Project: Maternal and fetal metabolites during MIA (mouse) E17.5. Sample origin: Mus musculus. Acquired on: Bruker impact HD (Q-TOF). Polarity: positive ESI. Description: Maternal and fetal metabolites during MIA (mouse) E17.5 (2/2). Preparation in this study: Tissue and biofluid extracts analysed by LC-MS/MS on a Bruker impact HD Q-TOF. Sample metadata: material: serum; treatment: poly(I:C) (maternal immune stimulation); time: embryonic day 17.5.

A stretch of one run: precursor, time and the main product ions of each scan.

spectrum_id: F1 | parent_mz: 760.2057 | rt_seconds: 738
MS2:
184.074 | 677
223.065 | 344
299.063 | 327
355.070 | 435
371.100 | 1000
372.102 | 344
756.496 | 379
757.001 | 518
757.504 | 269
758.570 | 281

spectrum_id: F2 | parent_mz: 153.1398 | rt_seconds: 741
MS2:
133.929 | 88
153.140 | 1000

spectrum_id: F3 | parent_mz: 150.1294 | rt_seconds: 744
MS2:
80.943 | 77
92.903 | 77
109.078 | 62
118.970 | 127
150.127 | 1000

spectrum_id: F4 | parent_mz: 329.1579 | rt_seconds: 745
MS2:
80.946 | 139
90.975 | 255
145.018 | 79
232.865 | 88
235.886 | 109
245.872 | 112
248.900 | 100
263.888 | 133
280.909 | 106
329.154 | 1000

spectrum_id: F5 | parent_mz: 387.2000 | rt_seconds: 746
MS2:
80.948 | 79
90.977 | 76
190.903 | 115
220.984 | 76
247.058 | 64
283.151 | 94
301.216 | 64
341.187 | 145
385.264 | 323
387.202 | 1000

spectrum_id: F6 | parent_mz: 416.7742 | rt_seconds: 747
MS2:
80.949 | 1000
82.946 | 179
90.980 | 105
190.897 | 152
242.848 | 88
248.859 | 209
251.922 | 98
357.199 | 78
414.980 | 115
415.248 | 155

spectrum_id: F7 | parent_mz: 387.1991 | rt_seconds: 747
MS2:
80.950 | 116
149.136 | 39
190.906 | 64
201.987 | 46
284.149 | 43
284.807 | 64
341.199 | 162
385.255 | 415
385.324 | 53
387.200 | 1000

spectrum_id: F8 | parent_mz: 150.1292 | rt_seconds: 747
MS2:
80.948 | 124
115.861 | 53
134.075 | 77
150.128 | 1000

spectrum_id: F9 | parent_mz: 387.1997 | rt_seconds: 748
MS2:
80.950 | 213
216.925 | 85
218.924 | 48
273.103 | 60
341.198 | 145
342.189 | 58
385.157 | 48
385.232 | 141
385.257 | 141
387.201 | 1000

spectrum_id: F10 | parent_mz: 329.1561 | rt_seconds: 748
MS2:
90.974 | 72
117.959 | 72
195.870 | 77
211.893 | 77
240.878 | 104
262.896 | 69
263.888 | 183
281.913 | 122
283.264 | 69
329.158 | 1000

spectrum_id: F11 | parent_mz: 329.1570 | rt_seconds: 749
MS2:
117.959 | 121
158.967 | 111
190.902 | 149
230.886 | 104
263.892 | 256
265.877 | 104
281.900 | 100
282.901 | 142
327.232 | 142
329.154 | 1000

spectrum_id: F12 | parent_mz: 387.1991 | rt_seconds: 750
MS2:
216.928 | 131
218.917 | 71
264.273 | 85
283.146 | 83
351.842 | 67
383.155 | 106
384.295 | 65
385.255 | 512
385.305 | 94
387.202 | 1000

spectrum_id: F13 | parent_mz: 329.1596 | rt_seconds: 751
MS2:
90.977 | 131
135.002 | 137
203.102 | 105
238.837 | 89
263.891 | 341
265.889 | 102
281.899 | 111
283.152 | 105
289.973 | 92
329.158 | 1000

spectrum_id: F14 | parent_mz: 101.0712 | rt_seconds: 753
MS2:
89.006 | 159
101.072 | 1000

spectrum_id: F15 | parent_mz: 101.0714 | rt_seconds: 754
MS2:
100.113 | 54
100.511 | 56
101.072 | 1000

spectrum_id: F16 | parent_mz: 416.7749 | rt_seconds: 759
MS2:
80.949 | 1000
90.975 | 264
177.995 | 130
184.904 | 221
190.904 | 320
208.910 | 121
242.295 | 130
248.858 | 203
299.939 | 151
320.769 | 125

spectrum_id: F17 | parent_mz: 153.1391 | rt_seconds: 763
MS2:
152.052 | 146
152.080 | 190
152.115 | 215
153.115 | 270
153.140 | 1000

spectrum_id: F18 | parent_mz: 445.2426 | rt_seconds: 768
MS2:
80.949 | 166
90.977 | 123
184.886 | 91
327.008 | 63
399.239 | 136
404.780 | 57
443.254 | 71
443.302 | 119
443.332 | 176
445.240 | 1000

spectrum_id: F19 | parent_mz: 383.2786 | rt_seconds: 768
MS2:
83.083 | 95
87.046 | 76
190.880 | 73
196.862 | 98
216.926 | 125
254.986 | 98
338.354 | 65
339.335 | 65
381.185 | 111
383.279 | 1000

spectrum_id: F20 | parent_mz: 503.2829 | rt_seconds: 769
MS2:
80.946 | 82
216.925 | 91
238.926 | 65
421.794 | 63
457.271 | 55
501.201 | 63
501.253 | 67
501.321 | 101
501.352 | 101
503.282 | 1000

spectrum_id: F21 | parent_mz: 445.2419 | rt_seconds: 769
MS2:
82.942 | 139
159.074 | 61
206.893 | 55
216.927 | 82
218.923 | 65
399.228 | 99
443.139 | 52
443.291 | 132
443.324 | 115
445.237 | 1000

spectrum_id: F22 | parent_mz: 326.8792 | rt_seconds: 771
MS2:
90.977 | 1000
158.963 | 812
190.899 | 349
228.900 | 302
233.894 | 368
261.894 | 877
263.887 | 434
279.905 | 896
283.154 | 745
286.900 | 311

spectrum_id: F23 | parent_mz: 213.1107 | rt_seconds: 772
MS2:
120.042 | 64
130.084 | 191
131.091 | 73
155.184 | 70
195.124 | 111
198.957 | 76
213.112 | 1000

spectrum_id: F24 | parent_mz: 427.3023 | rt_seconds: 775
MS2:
80.948 | 70
90.977 | 148
190.904 | 58
220.859 | 37
239.297 | 46
247.062 | 44
284.799 | 40
310.882 | 37
425.304 | 43
427.301 | 1000

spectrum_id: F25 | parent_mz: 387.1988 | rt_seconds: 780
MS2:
82.944 | 58
184.055 | 42
218.923 | 75
284.820 | 46
317.055 | 50
338.345 | 54
358.789 | 46
385.213 | 77
385.256 | 425
387.201 | 1000

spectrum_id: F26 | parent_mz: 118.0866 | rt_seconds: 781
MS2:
76.936 | 110
118.087 | 1000

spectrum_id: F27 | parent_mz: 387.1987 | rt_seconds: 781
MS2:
80.949 | 87
218.915 | 82
263.959 | 71
304.982 | 164
324.653 | 105
341.194 | 137
360.197 | 68
385.253 | 292
385.288 | 159
387.198 | 1000

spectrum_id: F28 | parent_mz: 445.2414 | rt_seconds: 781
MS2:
80.948 | 78
90.976 | 61
218.926 | 57
352.693 | 55
353.175 | 61
390.210 | 98
399.239 | 128
401.724 | 73
443.335 | 128
445.242 | 1000

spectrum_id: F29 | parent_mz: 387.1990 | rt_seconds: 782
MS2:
82.945 | 76
90.974 | 65
120.985 | 65
216.911 | 94
218.918 | 167
248.900 | 65
341.193 | 73
385.254 | 399
385.299 | 78
387.198 | 1000

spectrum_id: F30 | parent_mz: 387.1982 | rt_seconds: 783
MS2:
80.949 | 189
82.940 | 60
184.870 | 54
189.029 | 54
205.038 | 56
216.923 | 71
232.130 | 64
286.957 | 60
385.258 | 359
387.200 | 1000

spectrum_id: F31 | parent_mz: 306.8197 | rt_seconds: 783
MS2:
80.947 | 1000
82.947 | 151
131.010 | 172
132.984 | 111
138.907 | 232
172.081 | 121
280.971 | 162
287.210 | 131
305.091 | 121
305.161 | 449

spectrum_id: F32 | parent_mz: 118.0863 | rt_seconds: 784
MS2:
80.941 | 55
118.085 | 1000

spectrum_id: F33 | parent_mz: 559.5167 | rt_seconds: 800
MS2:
90.965 | 26
190.902 | 36
195.002 | 23
216.893 | 28
226.950 | 47
352.812 | 24
390.965 | 28
539.382 | 22
557.404 | 44
559.517 | 1000

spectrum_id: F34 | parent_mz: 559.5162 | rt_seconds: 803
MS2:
120.969 | 24
158.966 | 51
275.210 | 29
293.208 | 30
322.215 | 29
354.831 | 23
391.086 | 26
515.313 | 33
556.369 | 47
559.516 | 1000

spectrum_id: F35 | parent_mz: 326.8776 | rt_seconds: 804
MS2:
90.977 | 1000
138.888 | 217
158.962 | 520
212.880 | 222
220.871 | 182
232.894 | 151
261.893 | 414
279.899 | 172
281.901 | 207
302.899 | 167

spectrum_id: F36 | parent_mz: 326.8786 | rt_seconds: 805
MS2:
90.978 | 1000
158.968 | 447
190.906 | 342
216.932 | 217
233.904 | 242
238.876 | 248
243.882 | 236
261.898 | 348
279.903 | 472
284.915 | 224

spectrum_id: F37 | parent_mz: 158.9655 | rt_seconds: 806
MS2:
90.978 | 1000
108.992 | 62

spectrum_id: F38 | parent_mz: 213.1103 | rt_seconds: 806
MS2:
109.105 | 59
130.086 | 387
132.087 | 85
166.117 | 81
170.189 | 244
200.977 | 66
213.113 | 1000

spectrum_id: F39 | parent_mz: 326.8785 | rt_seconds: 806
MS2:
158.965 | 1000
228.897 | 465
230.896 | 372
243.884 | 384
251.912 | 616
261.892 | 884
263.875 | 360
279.911 | 593
283.157 | 814
284.908 | 686

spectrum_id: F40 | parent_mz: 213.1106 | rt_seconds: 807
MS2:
83.084 | 62
97.099 | 34
113.100 | 62
130.086 | 177
170.185 | 70
213.109 | 1000

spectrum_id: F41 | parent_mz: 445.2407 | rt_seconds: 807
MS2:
90.977 | 98
161.027 | 58
184.071 | 43
235.909 | 52
399.234 | 142
403.209 | 44
443.241 | 51
443.297 | 65
443.329 | 166
445.240 | 1000

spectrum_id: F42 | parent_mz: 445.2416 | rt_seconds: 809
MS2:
216.921 | 73
253.025 | 53
334.969 | 46
342.214 | 53
399.242 | 124
400.813 | 55
443.284 | 66
443.302 | 75
443.334 | 104
445.244 | 1000

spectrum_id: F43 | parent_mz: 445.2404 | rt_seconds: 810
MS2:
80.947 | 171
198.862 | 66
216.926 | 88
226.955 | 73
399.237 | 199
400.226 | 76
408.174 | 71
443.301 | 73
443.332 | 69
445.239 | 1000

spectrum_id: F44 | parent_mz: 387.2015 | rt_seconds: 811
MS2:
80.948 | 222
175.039 | 74
185.063 | 55
216.964 | 57
283.151 | 91
341.191 | 72
385.220 | 127
385.259 | 446
385.298 | 102
387.196 | 1000

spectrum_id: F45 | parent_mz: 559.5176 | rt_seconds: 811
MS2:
87.044 | 73
208.917 | 26
216.928 | 45
226.956 | 35
391.025 | 27
515.318 | 28
518.350 | 40
556.365 | 35
557.350 | 38
559.517 | 1000

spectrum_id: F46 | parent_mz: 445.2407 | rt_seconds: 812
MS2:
82.924 | 53
82.947 | 55
158.963 | 82
208.877 | 55
216.925 | 70
218.092 | 67
219.027 | 65
399.238 | 96
443.337 | 123
445.242 | 1000

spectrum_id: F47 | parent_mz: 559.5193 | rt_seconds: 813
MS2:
80.949 | 33
87.044 | 45
348.969 | 31
419.002 | 35
442.818 | 32
509.013 | 32
515.324 | 44
556.356 | 32
557.378 | 42
559.520 | 1000

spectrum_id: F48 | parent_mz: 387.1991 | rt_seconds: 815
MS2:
90.978 | 76
218.921 | 79
300.789 | 81
319.026 | 69
341.188 | 198
352.274 | 84
358.871 | 71
385.222 | 152
385.264 | 439
387.203 | 1000

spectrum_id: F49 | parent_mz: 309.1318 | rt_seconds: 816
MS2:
80.946 | 300
82.944 | 110
129.997 | 89
138.884 | 122
140.900 | 219
150.934 | 97
170.964 | 97
251.027 | 118
268.308 | 122
309.130 | 1000

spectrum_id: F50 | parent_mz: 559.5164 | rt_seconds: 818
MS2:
87.045 | 84
101.074 | 28
184.888 | 46
203.051 | 37
276.086 | 29
288.983 | 29
390.887 | 25
515.313 | 48
556.406 | 39
559.519 | 1000

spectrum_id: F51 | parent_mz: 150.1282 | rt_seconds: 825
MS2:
80.946 | 335
135.107 | 107
150.130 | 1000

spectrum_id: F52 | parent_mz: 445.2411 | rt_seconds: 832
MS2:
80.948 | 184
82.944 | 85
216.925 | 266
247.087 | 88
276.879 | 94
378.836 | 121
386.101 | 115
399.232 | 148
443.333 | 233
445.241 | 1000

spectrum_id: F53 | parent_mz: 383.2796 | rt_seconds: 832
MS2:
90.977 | 179
95.085 | 114
115.076 | 118
132.992 | 130
216.927 | 524
302.936 | 122
318.930 | 110
381.260 | 138
381.317 | 215
383.280 | 1000

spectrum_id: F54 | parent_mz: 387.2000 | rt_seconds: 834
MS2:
80.948 | 179
82.945 | 53
132.986 | 92
162.997 | 74
216.928 | 81
218.921 | 103
339.836 | 59
383.014 | 61
385.258 | 418
387.203 | 1000

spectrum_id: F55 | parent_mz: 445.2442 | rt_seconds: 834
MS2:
186.889 | 42
208.892 | 68
216.927 | 44
218.917 | 75
234.935 | 44
240.859 | 58
399.237 | 85
442.226 | 53
443.333 | 93
445.243 | 1000

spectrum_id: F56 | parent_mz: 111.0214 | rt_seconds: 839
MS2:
87.006 | 176
88.004 | 263
97.010 | 189
98.006 | 257
106.016 | 1000
106.126 | 203
109.010 | 182

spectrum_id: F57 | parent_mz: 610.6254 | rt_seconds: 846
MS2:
281.295 | 398
282.279 | 804
283.283 | 147
299.306 | 229
309.325 | 173
310.310 | 861
311.315 | 147
327.339 | 315
565.564 | 1000
566.569 | 399

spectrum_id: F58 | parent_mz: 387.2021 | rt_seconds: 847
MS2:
80.950 | 109
90.981 | 83
135.014 | 88
216.923 | 335
284.173 | 86
339.341 | 71
341.196 | 78
385.216 | 121
385.259 | 520
387.200 | 1000

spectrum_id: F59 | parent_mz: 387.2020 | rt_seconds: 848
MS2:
80.948 | 90
91.980 | 48
216.923 | 115
218.922 | 63
219.022 | 42
321.231 | 59
341.194 | 175
385.255 | 192
385.291 | 65
387.203 | 1000

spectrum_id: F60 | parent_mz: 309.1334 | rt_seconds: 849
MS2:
80.949 | 417
117.000 | 206
134.023 | 181
140.075 | 127
184.892 | 127
186.057 | 132
241.058 | 162
249.259 | 147
266.994 | 132
309.133 | 1000

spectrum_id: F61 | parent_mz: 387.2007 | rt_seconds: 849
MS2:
80.948 | 94
95.016 | 47
135.005 | 48
184.939 | 47
216.924 | 69
247.135 | 42
284.101 | 54
341.197 | 130
385.259 | 429
387.200 | 1000

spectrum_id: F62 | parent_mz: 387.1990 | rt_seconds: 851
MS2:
80.948 | 62
90.975 | 79
114.096 | 36
218.920 | 76
252.963 | 41
272.874 | 51
341.193 | 92
367.022 | 38
385.259 | 332
387.203 | 1000

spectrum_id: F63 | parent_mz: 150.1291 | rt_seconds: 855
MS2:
80.948 | 102
82.937 | 62
90.979 | 102
126.065 | 72
135.107 | 84
150.131 | 1000

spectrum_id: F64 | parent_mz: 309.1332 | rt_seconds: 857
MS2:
80.949 | 141
82.945 | 67
137.064 | 81
138.907 | 121
174.052 | 77
194.194 | 70
202.786 | 138
249.298 | 128
307.188 | 91
309.130 | 1000

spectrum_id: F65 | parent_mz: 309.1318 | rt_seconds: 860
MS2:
90.974 | 90
128.958 | 102
140.905 | 98
145.023 | 86
184.887 | 102
191.904 | 94
252.123 | 86
291.182 | 113
307.203 | 102
309.134 | 1000

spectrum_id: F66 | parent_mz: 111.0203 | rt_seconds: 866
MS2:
97.008 | 1000
100.016 | 763
106.016 | 842

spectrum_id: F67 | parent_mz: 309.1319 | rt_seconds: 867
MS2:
80.922 | 117
80.949 | 165
90.979 | 87
132.046 | 113
155.195 | 117
175.000 | 122
210.100 | 109
222.981 | 122
268.299 | 91
309.130 | 1000

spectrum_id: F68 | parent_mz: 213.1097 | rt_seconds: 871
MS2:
90.957 | 79
130.086 | 411
170.202 | 82
195.128 | 63
213.111 | 1000

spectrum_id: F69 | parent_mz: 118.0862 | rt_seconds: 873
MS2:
116.970 | 196
117.069 | 178
117.959 | 120
117.981 | 124
118.088 | 1000

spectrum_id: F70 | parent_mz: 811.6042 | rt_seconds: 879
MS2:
125.001 | 34
184.074 | 1000
185.076 | 130
186.078 | 31
807.574 | 195
808.575 | 147
809.579 | 33
811.603 | 89

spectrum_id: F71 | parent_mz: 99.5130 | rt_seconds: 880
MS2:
78.998 | 62
88.007 | 320
97.011 | 1000
98.007 | 127

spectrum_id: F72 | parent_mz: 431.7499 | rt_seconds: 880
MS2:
86.096 | 370
124.999 | 344
163.016 | 441
184.073 | 1000
189.008 | 371
191.004 | 196
211.027 | 176
385.168 | 179
419.261 | 235
431.750 | 161

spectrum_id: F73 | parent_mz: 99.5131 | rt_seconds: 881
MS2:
87.004 | 79
88.005 | 360
88.067 | 28
89.005 | 35
89.958 | 29
91.011 | 30
96.010 | 132
97.011 | 1000
97.129 | 30
98.008 | 139

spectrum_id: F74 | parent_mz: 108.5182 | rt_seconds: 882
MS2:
77.999 | 152
87.005 | 523
88.007 | 203
90.944 | 132
93.954 | 93
96.011 | 569
97.011 | 294
98.014 | 1000
105.017 | 163
106.014 | 117

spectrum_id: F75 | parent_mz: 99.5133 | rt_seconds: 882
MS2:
79.002 | 62
87.006 | 167
88.005 | 341
88.025 | 29
89.003 | 107
92.950 | 46
95.986 | 25
96.011 | 125
97.010 | 1000
98.009 | 214

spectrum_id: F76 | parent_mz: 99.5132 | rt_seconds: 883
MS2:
74.940 | 40
83.997 | 53
87.004 | 386
88.004 | 231
89.002 | 147
91.989 | 53
96.010 | 521
96.118 | 49
97.011 | 1000
98.008 | 274

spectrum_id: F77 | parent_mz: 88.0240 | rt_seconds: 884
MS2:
86.007 | 1000

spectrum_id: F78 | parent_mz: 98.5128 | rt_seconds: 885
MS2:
78.000 | 73
86.010 | 62
86.917 | 76
87.005 | 1000
88.003 | 174
88.025 | 50
95.016 | 76
96.010 | 851
96.912 | 47
97.011 | 262

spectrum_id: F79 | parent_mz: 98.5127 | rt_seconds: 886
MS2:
74.966 | 61
79.019 | 78
79.080 | 73
86.009 | 57
87.004 | 926
88.005 | 86
92.950 | 47
94.058 | 50
96.010 | 1000
97.009 | 61

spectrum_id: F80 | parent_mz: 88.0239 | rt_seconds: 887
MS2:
85.007 | 500
86.006 | 1000

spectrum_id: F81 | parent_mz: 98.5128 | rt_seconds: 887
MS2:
87.005 | 1000
88.005 | 47
90.946 | 76
95.015 | 108
96.009 | 875
97.011 | 210

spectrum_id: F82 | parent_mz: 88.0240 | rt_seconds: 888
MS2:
86.007 | 1000

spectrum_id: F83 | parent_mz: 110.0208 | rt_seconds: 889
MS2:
78.000 | 99
87.005 | 1000
96.010 | 695
97.010 | 100
98.014 | 150
99.013 | 194
99.948 | 63
106.017 | 47
108.019 | 46
110.022 | 53

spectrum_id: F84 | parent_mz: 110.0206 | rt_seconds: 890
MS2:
78.000 | 67
86.008 | 71
87.005 | 1000
96.010 | 661
98.016 | 101
99.014 | 226
99.947 | 48
105.015 | 54
108.019 | 43
110.021 | 51

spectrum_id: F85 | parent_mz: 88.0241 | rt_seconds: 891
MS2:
78.001 | 425
85.802 | 130
86.007 | 1000
86.506 | 116

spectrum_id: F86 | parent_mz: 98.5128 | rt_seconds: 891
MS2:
78.000 | 36
86.005 | 83
87.005 | 1000
90.948 | 48
95.012 | 32
96.010 | 855
97.011 | 30

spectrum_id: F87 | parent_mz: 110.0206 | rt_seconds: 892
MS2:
77.999 | 61
86.006 | 80
87.005 | 1000
88.006 | 43
95.012 | 55
96.010 | 778
98.015 | 195
99.013 | 375
105.016 | 154
110.020 | 115

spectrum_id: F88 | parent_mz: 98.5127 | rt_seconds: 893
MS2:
77.999 | 123
85.952 | 21
86.007 | 63
87.005 | 952
90.949 | 34
95.012 | 42
96.010 | 1000
97.011 | 53

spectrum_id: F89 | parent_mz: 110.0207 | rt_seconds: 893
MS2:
78.000 | 87
86.008 | 74
87.005 | 1000
90.949 | 33
96.010 | 676
97.010 | 40
98.015 | 125
99.014 | 239
105.015 | 83
110.021 | 88

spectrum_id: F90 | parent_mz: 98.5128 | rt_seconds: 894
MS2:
74.999 | 26
78.001 | 73
86.003 | 32
87.005 | 1000
90.010 | 22
90.950 | 68
95.012 | 77
96.010 | 939
96.107 | 22
97.011 | 70

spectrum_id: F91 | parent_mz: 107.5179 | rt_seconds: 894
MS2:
77.001 | 279
81.993 | 217
86.007 | 1000
87.005 | 233
88.952 | 225
91.006 | 248
93.022 | 380
95.011 | 814
96.010 | 473
104.018 | 395

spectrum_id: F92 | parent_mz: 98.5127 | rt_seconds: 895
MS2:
78.001 | 69
86.006 | 52
87.005 | 939
90.947 | 32
95.011 | 71
96.010 | 1000
97.012 | 59

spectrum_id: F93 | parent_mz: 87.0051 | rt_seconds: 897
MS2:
74.940 | 22
78.002 | 52
87.005 | 1000

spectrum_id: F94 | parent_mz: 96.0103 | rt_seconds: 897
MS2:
77.001 | 36
86.006 | 135
87.006 | 1000
90.949 | 67
96.010 | 559

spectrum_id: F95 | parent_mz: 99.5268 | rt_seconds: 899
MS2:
78.001 | 58
82.997 | 23
87.005 | 1000
90.948 | 134
96.010 | 416
97.011 | 34
98.010 | 21

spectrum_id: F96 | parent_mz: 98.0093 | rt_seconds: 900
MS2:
77.999 | 85
86.008 | 72
87.005 | 1000
90.949 | 104
96.010 | 652

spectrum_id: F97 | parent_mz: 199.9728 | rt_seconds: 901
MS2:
90.948 | 202
107.949 | 232
114.972 | 927
128.951 | 1000
135.945 | 243
146.961 | 384
153.957 | 499
158.961 | 812
159.966 | 126
176.974 | 733
